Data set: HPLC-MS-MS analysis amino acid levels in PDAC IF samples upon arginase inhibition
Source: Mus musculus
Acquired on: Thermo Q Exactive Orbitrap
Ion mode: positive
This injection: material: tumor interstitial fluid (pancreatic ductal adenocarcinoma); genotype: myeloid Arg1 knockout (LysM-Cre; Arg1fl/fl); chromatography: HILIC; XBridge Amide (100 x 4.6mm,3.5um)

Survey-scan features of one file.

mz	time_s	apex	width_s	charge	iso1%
83.0633	359	1.1e5	7	-	-
300.9459	359	6.9e4	19	-	-
456.3158	359	6.2e4	10	-	-
410.2661	359	5.5e4	6	-	-
284.9720	359	4.5e4	23	-	-
412.2896	359	4.3e4	10	-	-
207.1239	359	4.1e4	55	-	-
125.0901	359	3.6e4	26	-	-
475.2785	359	3.5e4	6	-	-
317.2105	359	3.3e4	27	-	-
414.3207	361	2.9e5	9	1	24
372.2850	361	1.4e5	10	1	24
490.2902	361	9.3e4	9	-	-
319.1146	361	6.0e4	14	-	-
433.2194	361	5.1e4	10	-	-
374.2372	361	3.3e4	13	-	-
328.2476	362	2.1e5	10	1	18
434.1802	362	1.6e5	10	-	-
476.2762	362	1.5e5	9	1	21
492.2483	362	1.5e5	7	-	-
182.1902	362	1.2e5	9	-	-
440.3131	362	1.0e5	6	-	-
83.0629	362	9.7e4	30	-	-
452.2763	362	9.3e4	9	-	-
477.2451	362	7.6e4	13	-	-
395.1666	362	6.9e4	16	-	-
455.1094	362	6.8e4	9	-	-
118.8298	362	4.1e4	9	-	-
354.2743	362	3.8e4	7	-	-
429.2954	362	3.5e4	30	-	-
114.0661	363	8.2e5	40	-	-
101.0709	363	3.4e5	70	-	-
412.3047	363	2.2e5	7	1	30
430.3381	363	2.1e5	12	1	24
212.1643	363	2.0e5	10	-	-
203.1389	363	1.4e5	15	-	-
382.2582	363	1.1e5	12	-	-
276.1990	363	1.1e5	7	-	-
252.1565	363	1.0e5	12	-	-
459.3510	363	9.4e4	7	-	-
266.9300	363	7.0e4	13	-	-
253.1909	363	6.6e4	9	-	-
354.2034	363	6.5e4	6	-	-
370.2692	363	6.3e4	7	-	-
250.9561	363	6.3e4	12	-	-
298.1854	363	5.3e4	16	-	-
354.9850	363	5.0e4	9	-	-
351.1407	363	4.7e4	13	-	-
389.2720	363	4.3e4	23	-	-
337.1255	363	4.1e4	7	-	-
288.1785	363	3.7e4	17	-	-
170.8541	363	3.7e4	7	-	-
335.1672	363	3.4e4	7	-	-
387.2134	365	8.0e5	6	1	17
388.3050	365	3.8e5	9	1	21
338.2318	365	3.0e5	10	1	19
425.1691	365	2.4e5	9	-	-
445.2666	365	1.8e5	10	-	-
259.1764	365	1.5e5	10	-	-
303.1199	365	1.4e5	9	-	-
268.1308	365	1.3e5	13	-	-
409.1966	365	1.3e5	7	-	-
214.1409	365	1.2e5	9	-	-
282.1908	365	1.0e5	9	-	-
208.1442	365	8.4e4	12	-	-
165.1134	365	6.1e4	26	-	-
443.3217	365	5.4e4	10	-	-
183.1126	365	5.2e4	17	-	-
410.2886	365	4.7e4	10	-	-
339.0114	365	4.1e4	9	-	-
261.1306	365	3.9e4	14	-	-
194.9454	365	3.5e4	10	-	-
269.1260	365	3.3e4	10	-	-
288.2278	366	6.0e5	10	1	13
386.2893	366	4.2e5	9	1	23
285.2281	366	3.5e5	7	-	-
168.1130	366	1.0e5	12	-	-
231.1700	366	7.2e4	10	-	-
239.0791	366	5.4e4	10	-	-
217.1041	366	4.8e4	16	-	-
127.0500	366	3.2e4	9	-	-
274.1833	368	5.9e5	7	1	14
384.2737	368	4.7e5	7	1	21
246.2060	368	4.4e5	17	1	16
228.2202	368	2.2e5	14	-	-
234.2666	368	1.9e5	19	-	-
266.1959	368	1.7e5	13	-	-
84.0807	368	1.4e5	20	-	-
154.0860	368	1.4e5	13	-	-
174.1851	368	9.3e4	7	-	-
286.2485	368	8.7e4	15	-	-
198.1962	368	8.0e4	14	-	-
154.0972	368	6.4e4	10	-	-
352.1879	368	5.4e4	6	-	-
389.2903	368	5.1e4	13	-	-
301.1865	368	5.1e4	17	-	-
143.1541	368	4.9e4	13	-	-
261.2171	368	4.3e4	10	-	-
166.2153	368	4.2e4	24	-	-
215.2120	368	4.2e4	18	-	-
210.1965	368	4.1e4	12	-	-
215.2144	368	4.0e4	12	-	-
260.2216	368	3.9e4	20	-	-
273.1806	368	3.9e4	6	-	-
478.3992	368	3.8e4	6	-	-
178.1589	368	3.5e4	6	-	-
147.1683	368	3.5e4	10	-	-
188.9461	369	4.7e5	13	-	-
117.1134	369	3.3e5	22	-	-
358.2693	369	2.6e5	9	1	18
416.3224	369	2.1e5	9	-	-
302.2321	369	1.5e5	7	-	-
217.0192	369	1.2e5	12	-	-
232.9931	369	1.2e5	14	-	-
275.0677	369	1.2e5	10	-	-
227.2331	369	7.4e4	12	-	-
190.9442	369	6.3e4	12	-	-
220.1696	369	4.1e4	6	-	-
274.1651	369	4.0e4	7	-	-
312.2164	371	4.5e5	9	1	14
153.0900	371	2.7e5	22	-	-
156.9983	371	1.4e5	12	-	-
292.0939	371	3.3e4	7	-	-
174.9705	371	3.2e4	9	-	-
158.8430	372	5.4e5	12	-	-
172.9723	372	5.2e5	13	-	-
156.8451	372	4.9e5	13	-	-
360.2737	372	3.9e5	9	1	24
199.0374	372	3.4e5	13	-	-
197.0394	372	3.4e5	13	-	-
155.1541	372	3.0e5	7	-	-
142.8691	372	2.2e5	13	-	-
140.8711	372	2.0e5	13	-	-
161.0918	372	1.4e5	11	-	-
113.0344	372	1.0e5	10	-	-
463.2297	372	8.8e4	7	-	-
155.0870	372	8.6e4	22	-	-
160.8411	372	6.7e4	13	-	-
481.1946	372	5.9e4	6	-	-
177.0657	372	5.3e4	12	-	-
498.2835	372	5.1e4	6	-	-
130.0650	372	4.7e4	27	-	-
126.8951	372	4.4e4	11	-	-
196.1695	372	4.4e4	6	-	-
175.0477	372	4.1e4	7	-	-
486.3265	372	4.1e4	7	-	-
124.8972	372	3.8e4	13	-	-
191.0214	372	3.6e4	6	-	-
230.2111	372	3.5e4	12	-	-
255.2430	372	3.3e4	6	-	-
375.1770	372	3.3e4	6	-	-
358.2581	374	5.8e5	7	1	20
369.1069	374	4.0e5	7	1	12
300.2773	374	3.0e5	6	2	40
262.2010	374	2.4e5	17	1	18
336.2160	374	2.0e5	7	1	19
353.1329	374	1.8e5	7	-	-
214.1588	374	1.2e5	7	-	-
160.0966	374	1.2e5	10	-	-
154.0496	374	1.2e5	11	-	-
300.2164	374	1.2e5	7	-	-
325.0805	374	9.1e4	8	-	-
300.2275	374	9.0e4	7	-	-
326.1722	374	8.2e4	6	-	-
147.0760	374	7.8e4	13	-	-
480.2771	374	7.7e4	14	-	-
391.0888	374	7.2e4	7	-	-
337.2366	374	6.8e4	7	-	-
348.1564	374	6.2e4	6	-	-
407.0627	374	6.2e4	9	-	-
447.2569	374	6.0e4	6	-	-
241.0929	374	5.6e4	9	-	-
419.2032	374	4.8e4	6	-	-
442.3011	374	4.6e4	7	-	-
332.1821	374	4.4e4	6	-	-
389.2040	375	6.9e5	8	1	12
287.1250	375	3.6e5	8	1	12
168.0653	375	3.5e5	13	-	-
479.2474	375	1.0e5	8	2	44
150.0548	375	9.3e4	11	-	-
482.2844	375	8.7e4	14	-	-
476.2140	375	7.3e4	7	-	-
460.2722	375	7.1e4	8	-	-
356.2419	375	6.0e4	7	-	-
427.1588	375	5.2e4	6	-	-
151.0614	375	4.0e4	17	-	-
490.2706	376	4.4e5	8	2	46
468.2565	376	2.7e5	10	2	40
345.1778	376	1.4e5	7	-	-
487.2345	376	1.1e5	11	2	70
308.1851	376	1.0e5	5	-	-
481.1596	376	8.4e4	8	-	-
486.8150	376	6.8e4	6	-	-
498.1859	376	3.4e4	7	-	-
457.7936	378	4.2e5	8	2	50
239.1750	378	2.8e5	10	1	16
243.0983	378	2.1e5	8	-	-
472.7983	378	1.4e5	9	2	44
124.9996	378	1.2e5	9	-	-
323.0651	378	7.9e4	7	-	-
